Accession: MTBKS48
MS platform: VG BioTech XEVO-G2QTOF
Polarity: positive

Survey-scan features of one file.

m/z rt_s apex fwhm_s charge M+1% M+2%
682.165 255 4.8e2 2 - - -
317.105 255 4.6e2 3 - - -
1417.244 255 3.3e2 1 - - -
174.149 255 3.3e2 2 - - -
391.070 255 5.7e2 1 - - -
369.097 255 9.2e2 3 1 19 -
436.185 255 4.7e2 0 - - -
206.059 255 3.8e2 3 - - -
393.083 255 3.6e2 2 - - -
332.122 255 3.4e2 2 - - -
209.044 255 7.1e2 3 - - -
275.056 255 5.7e2 3 - - -
325.106 255 5.7e2 1 - - -
339.104 255 3.9e2 2 - - -
736.082 255 3.6e2 1 - - -
355.064 255 3.7e2 2 - - -
987.209 255 3.4e2 1 1 48 -
633.103 255 6.8e2 1 1 41 -
813.171 255 5.0e2 1 - - -
339.111 255 3.5e2 1 - - -
240.097 255 7.4e2 1 - - -
192.045 255 5.5e2 1 - - -
1019.231 255 3.9e2 1 - - -
393.077 255 3.4e2 1 - - -
297.067 255 3.3e2 1 - - -
436.177 255 5.7e2 1 - - -
155.070 255 5.6e2 2 - - -
194.057 255 4.2e2 2 - - -
815.163 255 3.5e2 1 - - -
391.065 256 8.1e2 2 - - -
231.067 256 7.8e2 3 - - -
735.081 256 7.7e2 1 - - -
1075.178 256 6.9e2 1 - - -
350.010 256 5.2e2 1 - - -
180.073 256 4.4e2 1 - - -
229.976 256 4.1e2 3 - - -
545.128 256 8.8e2 1 - - -
813.151 256 8.1e2 1 - - -
737.080 256 3.4e2 0 - - -
518.136 256 7.0e2 2 - - -
